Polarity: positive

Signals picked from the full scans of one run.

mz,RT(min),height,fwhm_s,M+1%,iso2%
448.158,0.97,4.7e1,4,-,-
741.145,0.97,4.5e1,5,-,-
189.036,0.97,3.7e1,5,-,-
337.085,0.98,1.4e2,7,-,-
196.044,0.98,1.3e2,5,-,-
116.069,0.98,1.3e2,8,-,-
177.041,0.98,1.1e2,7,-,-
836.083,0.98,1.0e2,4,-,-
358.094,0.98,9.6e1,6,-,-
804.117,0.98,9.3e1,3,-,-
362.087,0.98,9.0e1,5,-,-
397.045,0.98,8.4e1,5,-,-
821.146,0.98,7.1e1,6,-,-
820.106,0.98,6.4e1,3,-,-
141.016,0.98,5.9e1,7,-,-
490.172,0.98,5.2e1,7,-,-
788.131,0.98,4.6e1,3,-,-
124.037,0.98,4.6e1,5,-,-
501.103,0.98,3.9e1,5,-,-
244.087,0.98,3.8e1,5,-,-
476.001,0.99,1.5e2,3,-,-
396.050,0.99,1.4e2,7,-,-
332.128,0.99,9.3e1,4,-,-
377.049,0.99,7.7e1,4,-,-
822.091,0.99,7.0e1,2,-,-
482.108,0.99,6.9e1,3,-,-
624.097,0.99,6.5e1,5,-,-
557.100,0.99,6.0e1,5,-,-
127.038,0.99,5.7e1,9,-,-
281.051,0.99,5.7e1,3,-,-
460.019,0.99,5.2e1,7,-,-
272.058,0.99,5.1e1,7,-,-
145.048,0.99,4.1e1,9,-,-
270.095,0.99,4.0e1,5,-,-
146.063,0.99,3.8e1,4,-,-
605.094,0.99,3.5e1,5,-,-
573.088,1.00,8.2e1,5,-,-
493.967,1.00,6.1e1,4,-,-
531.056,1.00,5.8e1,10,-,-
593.056,1.00,5.2e1,7,-,-
129.018,1.00,4.7e1,14,-,-
497.001,1.00,4.4e1,3,-,-
293.059,1.00,3.9e1,4,-,-
399.038,1.00,3.8e1,5,-,-
533.061,1.01,1.5e2,12,27,-
591.069,1.01,1.0e2,5,-,-
215.013,1.02,3.5e1,9,-,-
230.987,1.02,1.2e2,14,-,-
160.949,1.04,6.2e1,8,-,-
202.997,1.04,4.4e1,2,-,-
289.980,1.05,5.5e1,9,-,-
201.973,1.06,9.0e1,8,-,-
172.975,1.07,1.1e2,14,-,-
218.982,1.07,4.9e1,5,-,-
271.966,1.08,6.6e1,10,-,-
535.048,1.08,5.6e1,3,-,-
142.990,1.08,4.5e1,4,-,-
384.966,1.08,3.5e1,5,-,-
279.006,1.09,4.1e1,5,-,-
294.953,1.09,3.6e1,4,-,-
203.968,1.10,5.0e1,7,-,-
182.961,1.10,3.8e1,4,-,-
157.009,1.11,3.9e1,18,-,-
227.977,1.12,3.7e1,8,-,-
185.969,1.15,6.6e1,6,-,-
382.976,1.15,6.6e1,3,-,-
291.013,1.15,5.4e1,6,-,-
126.969,1.15,4.0e1,11,-,-
183.976,1.15,3.7e1,4,-,-
336.968,1.15,3.6e1,16,-,-
322.968,1.16,1.2e2,8,-,-
306.990,1.16,1.0e2,8,-,-
182.965,1.16,7.1e1,4,-,-
321.960,1.16,6.5e1,5,-,-
452.849,1.16,6.0e1,7,-,-
398.985,1.16,5.5e1,3,-,-
250.965,1.16,5.4e1,11,-,-
322.964,1.17,1.4e2,6,-,-
277.968,1.17,1.1e2,5,-,-
396.988,1.17,9.9e1,8,-,-
185.973,1.17,6.0e1,5,-,-
187.980,1.17,5.9e1,8,-,-
149.934,1.17,5.1e1,7,-,-
247.041,1.17,4.2e1,9,-,-
449.848,1.17,4.2e1,4,-,-
368.976,1.17,4.0e1,8,-,-
235.963,1.17,3.8e1,6,-,-
148.060,1.17,3.6e1,6,-,-
233.964,1.18,1.5e2,4,-,-
169.975,1.18,6.5e1,4,-,-
450.842,1.18,5.5e1,8,-,-
317.963,1.18,4.5e1,4,-,-
183.969,1.18,4.3e1,6,-,-
448.840,1.18,3.8e1,6,-,-
238.949,1.18,8.7e1,10,-,-
325.973,1.18,6.2e1,6,-,-
190.948,1.18,4.8e1,11,-,-
139.988,1.19,6.8e1,13,-,-
158.960,1.20,5.8e1,7,-,-
113.964,1.20,5.7e1,35,-,-
223.062,1.22,4.6e1,4,-,-
366.976,1.23,5.6e1,7,-,-
177.040,1.23,1.2e2,4,-,-
277.032,1.23,4.1e1,7,-,-
543.128,1.23,3.7e1,3,-,-
281.047,1.24,7.9e1,26,-,-
382.833,1.24,3.9e1,15,-,-
271.970,1.25,8.4e1,9,-,-
298.082,1.26,3.8e1,4,-,-
203.972,1.26,3.7e1,3,-,-
101.965,1.28,1.4e2,64,-,-
116.952,1.28,4.2e1,43,-,-
114.957,1.29,1.1e2,29,-,-
139.986,1.29,8.8e1,31,-,-
297.080,1.29,8.7e1,36,-,-
182.960,1.29,8.4e1,8,-,-
243.975,1.30,6.4e1,7,-,-
171.990,1.30,4.5e1,3,-,-
277.027,1.31,9.2e1,9,-,-
177.048,1.31,3.8e1,3,-,-
169.034,1.32,8.6e1,5,-,-
261.057,1.32,4.2e1,11,-,-
147.952,1.34,4.5e1,3,-,-
140.950,1.35,3.7e1,23,-,-
117.962,1.36,6.2e1,7,-,-
380.833,1.36,3.7e1,9,-,-
385.840,1.36,3.6e1,6,-,-
125.965,1.38,4.4e1,13,-,-
133.031,1.40,5.1e1,7,-,-
384.840,1.40,3.5e1,17,-,-
150.057,1.41,8.6e1,7,-,-
130.967,1.42,4.2e1,18,-,-
340.075,1.43,8.2e1,9,-,-
296.946,1.43,3.9e1,6,-,-
311.089,1.43,3.5e1,5,-,-
138.997,1.44,4.5e1,6,-,-
179.048,1.45,1.5e2,8,-,-
340.080,1.45,8.2e1,7,-,-
233.056,1.45,6.0e1,9,-,-
100.507,1.45,4.9e1,14,-,-
157.013,1.45,3.9e1,7,-,-
162.022,1.45,3.8e1,8,-,-
294.957,1.46,1.1e2,12,-,-
125.968,1.46,4.7e1,18,-,-
271.963,1.47,3.5e1,4,-,-
291.969,1.48,1.5e2,9,-,-
182.963,1.48,8.3e1,51,-,-
437.967,1.48,7.1e1,8,-,-
482.100,1.48,6.3e1,4,14,-
438.976,1.48,6.0e1,8,-,-
393.981,1.49,6.8e1,7,26,-
139.001,1.49,6.0e1,7,-,-
204.964,1.49,5.3e1,7,-,-
116.955,1.49,4.1e1,8,-,-
129.018,1.50,9.8e1,10,-,-
287.969,1.50,8.3e1,8,-,-
201.960,1.50,5.3e1,10,-,-
454.995,1.50,4.6e1,4,-,-
123.055,1.50,4.4e1,7,-,-
188.977,1.50,3.8e1,7,-,-
137.964,1.51,3.8e1,21,-,-
271.972,1.53,3.9e1,6,-,-
223.063,1.53,3.6e1,30,-,-
361.953,1.55,8.8e1,4,-,-
185.973,1.55,8.3e1,2,-,-
281.052,1.55,6.7e1,6,-,-
261.054,1.55,4.9e1,10,-,-
230.981,1.55,4.2e1,10,-,-
364.960,1.56,6.1e1,6,-,-
171.971,1.56,4.1e1,4,-,-
224.969,1.57,8.8e1,3,-,-
293.985,1.57,3.6e1,10,-,-
298.096,1.58,4.4e1,3,-,-
263.012,1.58,3.5e1,5,-,-
414.011,1.59,3.8e1,4,-,-
383.842,1.59,3.6e1,9,-,-
196.046,1.60,5.5e1,7,-,-
452.850,1.60,4.9e1,4,-,-
475.992,1.60,4.2e1,5,-,-
411.004,1.61,9.4e1,6,-,-
196.041,1.61,5.4e1,6,-,-
216.956,1.61,4.8e1,4,-,-
285.938,1.61,3.6e1,7,-,-
450.842,1.62,5.9e1,13,-,-
491.973,1.62,5.5e1,5,-,-
446.898,1.62,4.2e1,4,-,-
495.962,1.62,9.8e1,4,-,-
455.840,1.62,3.8e1,4,-,-
450.852,1.63,5.7e1,11,-,-
453.839,1.63,5.5e1,10,-,-
171.968,1.63,5.2e1,8,-,-
364.967,1.63,4.5e1,5,-,-
224.971,1.64,9.6e1,10,-,-
452.840,1.64,5.7e1,11,-,-
297.077,1.65,7.7e1,10,-,-
258.980,1.65,6.2e1,12,-,-
454.846,1.65,5.2e1,13,-,-
447.840,1.65,3.5e1,4,-,-
252.969,1.66,1.0e2,14,-,-
326.963,1.67,1.5e2,13,21,-
